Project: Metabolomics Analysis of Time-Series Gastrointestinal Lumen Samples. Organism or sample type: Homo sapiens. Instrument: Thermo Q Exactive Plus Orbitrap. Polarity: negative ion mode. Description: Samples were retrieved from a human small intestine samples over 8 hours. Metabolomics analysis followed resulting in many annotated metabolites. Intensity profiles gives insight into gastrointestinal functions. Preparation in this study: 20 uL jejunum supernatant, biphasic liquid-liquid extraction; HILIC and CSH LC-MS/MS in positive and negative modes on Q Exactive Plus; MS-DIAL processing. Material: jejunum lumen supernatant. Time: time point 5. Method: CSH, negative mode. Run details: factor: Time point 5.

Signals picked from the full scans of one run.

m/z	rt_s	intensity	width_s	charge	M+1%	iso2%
413.0016	488	1.1e5	5	-	-	-
194.9874	489	1.7e5	4	-	-	-
322.9475	489	1.1e5	3	-	-	-
482.3314	489	1.1e5	2	-	-	-
414.8862	489	1.1e5	10	-	-	-
325.1832	490	1.7e5	3	-	-	-
316.1032	490	1.7e5	1	-	-	-
135.0342	491	2.6e5	7	-	-	-
140.9855	491	1.6e5	6	-	-	-
141.0473	491	1.2e5	3	-	-	-
215.0809	491	1.1e5	3	-	-	-
447.2166	492	1.1e5	6	-	-	-
345.0146	492	1.1e5	10	-	-	-
141.0458	492	1.6e5	6	-	-	-
211.2259	492	2.3e5	3	-	-	-
819.6378	492	1.0e5	3	-	-	-
213.1339	493	1.7e5	14	-	-	-
218.9626	493	1.1e5	2	-	-	-
213.0144	493	1.1e5	4	-	-	-
116.9269	494	1.4e5	2	-	-	-
683.5818	494	1.3e5	2	-	-	-
116.9709	494	2.1e5	18	-	-	-
155.9455	494	1.4e5	4	-	-	-
212.1024	494	1.5e5	4	-	-	-
269.2479	494	1.2e5	5	-	-	-
215.0669	494	8.2e4	4	-	-	-
288.0296	495	1.3e5	3	-	-	-
819.6379	495	1.1e5	5	-	-	-
159.9775	495	9.5e4	7	-	-	-
352.9767	496	1.0e5	8	-	-	-
211.0659	496	1.0e5	2	-	-	-
212.0550	496	4.5e5	8	-	-	-
137.0259	496	1.7e5	3	-	-	-
269.0876	496	6.9e4	11	-	-	-
412.9168	497	1.2e5	2	-	-	-
370.8673	497	9.7e4	16	-	-	-
276.9421	497	1.6e5	4	-	-	-
414.8863	497	1.2e5	4	-	-	-
137.0260	498	1.7e5	4	-	-	-
199.1694	499	1.5e5	5	-	-	-
233.9230	499	1.4e5	2	-	-	-
115.9192	499	1.5e5	3	-	-	-
448.9954	499	1.2e5	7	-	-	-
210.0585	500	2.2e5	36	-	-	-
288.9077	500	1.3e5	2	-	-	-
440.9477	500	6.9e4	13	-	-	-
316.9831	500	1.4e5	3	-	-	-
426.9807	500	1.4e5	2	-	-	-
212.9266	501	3.8e5	5	-	-	-
211.2260	501	3.6e5	4	-	-	-
281.2476	501	1.5e5	3	-	-	-
212.1061	501	9.9e4	4	-	-	-
135.0342	502	2.7e5	13	-	-	-
213.0890	502	1.7e5	9	-	-	-
708.6508	502	1.1e5	4	-	-	-
394.2617	502	1.1e5	12	-	-	-
256.0819	502	1.0e5	8	-	-	-
212.0516	503	2.5e5	10	-	-	-
684.6050	503	1.9e5	5	1	34	30
213.0223	503	1.4e5	9	-	-	-
217.0380	503	1.2e5	2	-	-	-
141.0469	504	1.4e5	7	-	-	-
227.2007	504	1.1e5	36	-	-	-
150.0545	504	1.8e5	18	-	-	-
148.1116	504	1.7e5	5	-	-	-
507.3741	504	1.4e5	6	-	-	-
384.9706	504	1.2e5	4	-	-	-
139.0055	504	3.9e5	6	-	-	-
873.6804	505	3.2e5	5	-	-	-
482.3321	505	1.2e5	6	-	-	-
819.6384	505	1.2e5	6	-	-	-
212.0960	505	2.8e5	6	-	-	-
426.9321	505	1.6e5	7	-	-	-
849.6366	506	3.0e5	5	1	64	-
344.1344	506	1.8e5	14	-	-	-
492.3603	506	2.4e5	3	-	-	-
874.6844	506	1.7e5	5	-	-	-
129.0905	506	1.3e5	3	-	-	-
135.0344	507	2.4e5	8	-	-	-
263.0119	507	1.2e5	6	-	-	-
212.1026	507	1.9e5	1	-	-	-
288.0300	507	8.6e4	3	-	-	-
382.9141	507	1.9e5	1	-	-	-
394.2619	507	1.2e5	2	-	-	-
875.6515	508	1.3e5	4	1	50	-
409.2435	508	6.9e4	10	-	-	-
434.3372	508	1.2e5	15	-	-	-
445.3524	508	1.0e5	2	-	-	-
212.0383	508	9.3e4	3	-	-	-
899.6970	509	1.3e5	4	-	-	-
192.9570	509	1.0e5	9	-	-	-
218.9624	510	1.4e5	5	-	-	-
306.0258	510	1.1e5	6	-	-	-
118.9678	510	1.1e5	4	-	-	-
226.0536	510	1.1e5	9	-	-	-
215.0810	511	1.1e5	8	-	-	-
213.0890	512	1.7e5	11	-	-	-
146.0232	512	1.1e5	4	-	-	-
212.0135	512	7.5e5	1	-	-	-
135.0343	512	2.4e5	3	-	-	-
186.1124	512	1.1e5	8	-	-	-
216.9957	512	6.9e4	13	-	-	-
494.9196	513	6.9e4	3	-	-	-
213.0202	513	1.7e5	21	-	-	-
212.0959	513	2.3e5	6	-	-	-
156.9421	514	1.4e5	5	-	-	-
287.9934	514	1.2e5	6	-	-	-
215.0670	514	1.0e5	2	-	-	-
212.9261	514	2.4e5	2	-	-	-
212.0994	515	2.7e5	5	-	-	-
135.0342	516	2.7e5	3	-	-	-
140.9855	516	2.4e5	6	-	-	-
262.0201	516	2.1e5	11	-	-	-
141.0092	516	1.8e5	4	-	-	-
819.6376	516	1.3e5	5	-	-	-
212.0516	517	2.5e5	12	-	-	-
507.3726	517	1.6e5	3	-	-	-
128.0031	517	1.2e5	3	-	-	-
577.4128	517	1.1e5	5	-	-	-
374.8935	517	7.0e4	13	-	-	-
211.0661	517	7.0e4	2	-	-	-
298.1291	518	1.8e5	2	-	-	-
213.1354	518	1.6e5	2	-	-	-
126.0909	518	1.4e5	3	-	-	-
391.2738	518	1.2e5	31	-	-	-
383.1736	518	1.2e5	5	-	-	-
396.9295	519	1.7e5	7	-	-	-
141.0468	519	1.7e5	5	-	-	-
379.2674	519	1.5e5	7	-	-	-
619.4601	519	2.1e5	14	-	-	-
116.9270	519	1.6e5	4	-	-	-
126.9971	520	8.0e4	4	-	-	-
418.9655	520	1.3e5	3	-	-	-
157.0143	520	6.8e4	4	-	-	-
138.0181	521	1.1e5	7	-	-	-
440.9478	521	1.1e5	5	-	-	-
248.9962	521	1.1e5	8	-	-	-
140.9856	522	1.7e5	4	-	-	-
448.9954	522	1.3e5	7	-	-	-
620.4618	522	1.2e5	10	-	-	-
288.9080	522	1.2e5	6	-	-	-
412.9168	522	7.0e4	5	-	-	-
486.8987	523	1.7e5	2	-	-	-
494.9194	523	9.5e4	11	-	-	-
270.9742	523	6.9e4	10	-	-	-
176.9824	523	1.4e5	5	-	-	-
143.1062	524	3.4e5	35	-	-	-
305.0586	524	1.9e5	7	-	-	-
359.1516	524	1.3e5	2	-	-	-
795.5923	524	7.0e4	9	-	-	-
211.2267	525	1.7e5	2	-	-	-
370.8674	526	1.2e5	5	-	-	-
274.9709	526	1.1e5	3	-	-	-
215.0809	526	9.4e4	5	-	-	-
171.1013	527	1.3e5	4	-	-	-
136.9896	527	1.2e5	5	-	-	-
405.3026	527	7.0e4	7	-	-	-
215.0809	527	8.5e4	3	-	-	-
188.9703	528	1.8e5	9	-	-	-
297.9968	528	1.2e5	4	-	-	-
325.1832	528	2.1e5	2	-	-	-
212.0995	528	2.0e5	10	-	-	-
311.1677	528	2.0e5	20	-	-	-
345.0145	528	1.3e5	5	-	-	-
482.3321	528	1.3e5	3	-	-	-
404.9506	528	1.1e5	2	-	-	-
394.2618	528	1.0e5	8	-	-	-
447.2171	528	7.2e4	12	-	-	-
409.2437	528	7.1e4	11	-	-	-
135.0344	528	2.7e5	10	-	-	-
396.9297	528	1.8e5	3	-	-	-
213.1361	528	1.6e5	12	-	-	-
450.3132	528	7.2e4	3	-	-	-
212.1029	529	1.8e5	3	-	-	-
211.2271	530	2.1e5	5	-	-	-
121.0279	530	1.5e5	9	-	-	-
216.9956	530	7.2e4	8	-	-	-
139.0055	531	4.2e5	5	-	-	-
146.0233	532	1.3e5	8	-	-	-
135.0343	533	2.6e5	14	-	-	-
137.0260	533	2.0e5	8	-	-	-
171.1377	534	1.9e5	2	-	-	-
217.0063	534	7.4e4	4	-	-	-
116.9709	534	2.8e5	16	-	-	-
334.9495	534	1.1e5	4	-	-	-
256.0819	535	6.8e4	16	-	-	-
418.9116	535	1.3e5	3	-	-	-
215.0669	535	6.9e4	5	-	-	-
148.1117	535	1.6e5	2	-	-	-
379.2678	535	1.4e5	3	-	-	-
211.0660	535	7.2e4	5	-	-	-
420.3218	535	6.9e4	10	-	-	-
140.9852	536	2.1e5	8	-	-	-
186.1124	536	1.2e5	7	-	-	-
211.2244	536	2.3e5	3	-	-	-
212.9280	536	2.2e5	3	-	-	-
213.0889	536	1.7e5	9	-	-	-
316.9834	536	1.6e5	6	-	-	-
288.9078	536	1.1e5	8	-	-	-
211.2265	537	3.2e5	4	-	-	-
173.9561	537	1.9e5	7	-	-	-
137.0259	537	2.0e5	5	-	-	-
306.0257	537	1.6e5	2	-	-	-
332.9944	537	7.0e4	5	-	-	-
494.9196	537	7.0e4	6	-	-	-
374.8937	538	8.5e4	6	-	-	-
212.0997	538	2.1e5	4	-	-	-
232.9782	539	1.5e5	2	-	-	-
409.2434	539	1.1e5	3	-	-	-
140.9853	539	2.4e5	2	-	-	-
227.2007	539	1.2e5	18	-	-	-
334.1057	539	1.1e5	8	-	-	-
212.0517	539	2.5e5	21	-	-	-
218.9625	539	1.3e5	5	-	-	-
445.2201	540	2.1e5	7	-	-	-
215.0810	540	1.4e5	2	-	-	-
262.9264	540	1.3e5	3	-	-	-
777.5912	540	1.2e5	3	-	-	-
211.2257	540	2.8e5	5	-	-	-
213.1329	540	1.8e5	24	-	-	-
154.9947	540	1.3e5	5	-	-	-
277.0275	540	1.2e5	4	-	-	-
494.9197	540	1.1e5	6	-	-	-
216.9957	540	7.1e4	4	-	-	-
115.9191	541	1.4e5	3	-	-	-
334.9496	541	1.2e5	3	-	-	-
440.9478	541	1.2e5	18	-	-	-
224.0220	543	1.2e5	5	-	-	-
212.1267	544	6.7e5	3	-	-	-
137.0259	544	2.1e5	4	-	-	-
155.9455	544	1.6e5	3	-	-	-
391.2735	544	1.4e5	7	-	-	-
332.9946	544	1.2e5	5	-	-	-
141.0104	544	1.4e5	4	-	-	-
468.9687	544	7.3e4	10	-	-	-
116.0239	544	7.1e4	4	-	-	-
157.0105	544	7.1e4	29	-	-	-
213.1328	545	1.5e5	6	-	-	-
418.9658	545	1.2e5	4	-	-	-
448.9952	545	1.2e5	6	-	-	-
777.5905	545	1.1e5	16	-	-	-
181.0079	545	1.3e5	5	-	-	-
256.9562	546	1.3e5	4	-	-	-
286.1106	546	7.2e4	43	-	-	-
148.1116	546	1.7e5	3	-	-	-
212.0960	547	2.5e5	7	-	-	-
171.1013	548	1.5e5	6	-	-	-
373.0455	548	7.3e4	9	-	-	-
311.1677	548	2.2e5	17	-	-	-
126.0908	548	1.3e5	2	-	-	-
137.0259	549	2.4e5	5	-	-	-
300.9112	549	1.4e5	5	-	-	-
166.9822	549	1.2e5	2	-	-	-
363.2562	549	1.1e5	3	-	-	-
412.9167	549	1.5e5	4	-	-	-
404.9501	549	1.2e5	5	-	-	-
212.0517	550	2.4e5	13	-	-	-
383.1735	550	1.1e5	13	-	-	-
201.0242	550	2.2e5	15	-	-	-
212.0994	550	2.1e5	8	-	-	-
288.9080	551	1.1e5	12	-	-	-
297.9966	551	9.4e4	13	-	-	-
137.0259	551	2.4e5	2	-	-	-
212.9265	552	2.5e5	2	-	-	-
336.9086	552	1.5e5	3	-	-	-
135.0343	552	2.6e5	11	-	-	-
463.0109	552	1.1e5	4	-	-	-
213.0890	553	1.6e5	4	-	-	-
213.0209	553	1.6e5	15	-	-	-
212.1024	553	1.5e5	2	-	-	-
220.9948	553	1.2e5	4	-	-	-
217.0379	553	7.1e4	7	-	-	-
508.9832	553	1.8e5	2	-	-	-
215.0810	553	7.6e4	5	-	-	-
394.2865	553	7.5e4	12	-	-	-
633.6539	554	1.4e5	5	-	-	-
362.9807	554	1.2e5	3	-	-	-
426.9322	554	1.9e5	10	-	-	-
143.1062	554	3.8e5	32	-	-	-
137.0259	554	2.8e5	2	-	-	-
216.9957	554	7.7e4	4	-	-	-
140.9852	556	2.5e5	8	-	-	-
212.0137	556	7.4e5	3	-	-	-
118.0283	556	2.2e5	5	-	-	-
137.0260	556	1.9e5	2	-	-	-
418.9660	556	1.1e5	9	-	-	-
129.0541	557	7.2e4	18	-	-	-
212.0960	557	2.9e5	7	-	-	-
212.1341	558	6.7e5	2	-	-	-
212.0482	558	2.4e5	10	-	-	-
232.9783	558	1.6e5	2	-	-	-
409.2434	558	1.4e5	3	-	-	-
156.9796	558	1.3e5	7	-	-	-
374.0131	558	1.1e5	7	-	-	-
141.0479	558	6.8e4	4	-	-	-
226.0897	558	1.4e5	4	-	-	-
394.2617	558	6.9e4	20	-	-	-
137.0259	558	2.3e5	3	-	-	-
213.0890	559	1.6e5	5	-	-	-
508.3724	559	1.3e5	2	-	-	-
234.9809	559	6.9e4	17	-	-	-
213.1355	560	1.6e5	9	-	-	-
269.0875	560	1.5e5	4	-	-	-
359.1525	560	1.2e5	3	-	-	-
497.0003	560	7.0e4	5	-	-	-
482.3318	560	6.9e4	16	-	-	-
146.0232	560	7.4e4	25	-	-	-
135.0343	561	2.8e5	7	-	-	-
176.9823	561	1.9e5	4	-	-	-
213.0189	561	1.4e5	2	-	-	-
373.0456	561	1.2e5	3	-	-	-
297.9967	561	7.1e4	3	-	-	-
277.0273	562	1.4e5	3	-	-	-
270.9742	562	1.2e5	4	-	-	-
215.0804	562	9.7e4	5	-	-	-
213.1326	562	1.7e5	7	-	-	-
306.0256	562	1.6e5	4	-	-	-
322.9475	562	1.3e5	6	-	-	-
705.5513	562	1.1e5	3	-	-	-
143.1062	563	3.9e5	17	-	-	-
116.9269	563	1.3e5	3	-	-	-
420.3217	563	1.2e5	13	-	-	-
330.9139	563	7.0e4	11	-	-	-
292.8906	563	1.8e5	4	-	-	-
448.9954	563	1.6e5	3	-	-	-
795.5934	563	1.5e5	3	-	-	-
278.9378	563	1.1e5	4	-	-	-
434.9794	563	1.1e5	3	-	-	-
288.9079	563	7.0e4	3	-	-	-
409.2434	564	1.2e5	2	-	-	-
196.0238	564	1.1e5	2	-	-	-
522.9997	564	7.1e4	8	-	-	-
141.0104	564	1.9e5	5	-	-	-
370.8674	565	1.1e5	9	-	-	-
114.9346	566	6.9e4	4	-	-	-
150.0546	566	1.7e5	2	-	-	-
212.9260	566	3.4e5	2	-	-	-
211.2267	566	3.0e5	2	-	-	-
426.9320	566	2.0e5	10	-	-	-
215.0813	566	1.5e5	4	-	-	-
332.9945	566	6.9e4	14	-	-	-
483.3263	567	1.4e5	3	-	-	-
383.1734	567	1.1e5	21	-	-	-
135.0342	567	2.9e5	10	-	-	-
577.4128	567	1.2e5	5	-	-	-
143.9898	568	7.1e4	8	-	-	-
266.9624	568	6.9e4	14	-	-	-
297.9965	568	1.2e5	4	-	-	-
213.1338	569	1.6e5	6	-	-	-
139.0055	569	5.1e5	8	-	-	-
316.9834	569	2.3e5	5	-	-	-
374.0127	569	1.5e5	2	-	-	-
439.2824	570	1.5e5	2	-	-	-
211.0661	570	7.3e4	6	-	-	-
363.2563	571	7.0e4	5	-	-	-
418.9115	571	1.7e5	2	-	-	-
212.0994	572	1.6e5	11	-	-	-
619.4599	572	1.3e5	8	-	-	-
196.0237	572	1.2e5	11	-	-	-
507.3718	572	1.7e5	5	-	-	-
135.0344	572	2.0e5	4	-	-	-
213.0148	572	1.0e5	4	-	-	-
215.0670	573	7.6e4	3	-	-	-
522.9995	573	1.3e5	2	-	-	-
220.0189	573	1.2e5	8	-	-	-
280.9774	573	7.2e4	10	-	-	-
172.0964	574	7.1e4	5	-	-	-
213.1358	574	1.7e5	15	-	-	-
398.9858	574	2.0e5	3	-	-	-
292.0099	574	1.0e5	30	-	-	-
434.3372	575	1.7e5	5	-	-	-
318.9792	575	1.0e5	6	-	-	-
242.9845	575	7.3e4	5	-	-	-
819.6377	575	2.7e5	7	-	-	-
141.0452	576	2.4e5	25	-	-	-
276.9420	576	2.0e5	6	-	-	-
445.2203	576	1.6e5	6	-	-	-
359.0301	576	1.3e5	2	-	-	-
234.9809	576	7.9e4	9	-	-	-
325.1832	577	1.8e5	5	-	-	-
362.9809	577	7.2e4	12	-	-	-
465.3249	577	6.9e4	15	-	-	-
494.9194	577	1.4e5	2	-	-	-
135.0343	577	2.5e5	5	-	-	-
233.9229	578	1.7e5	2	-	-	-
157.0104	578	1.3e5	3	-	-	-
129.0905	579	1.2e5	8	-	-	-
114.9347	579	6.9e4	7	-	-	-
143.1062	579	3.2e5	3	-	-	-
211.2260	579	3.1e5	5	-	-	-
212.9265	579	2.9e5	6	-	-	-
468.9685	579	1.2e5	6	-	-	-
256.2354	580	2.0e5	4	-	-	-
129.0541	581	7.2e4	9	-	-	-
135.0342	582	2.4e5	2	-	-	-
232.9783	582	1.7e5	2	-	-	-
212.1269	582	8.3e5	2	-	-	-
427.0175	582	1.5e5	6	-	-	-
213.0218	583	1.6e5	4	-	-	-
212.0993	583	2.5e5	6	-	-	-
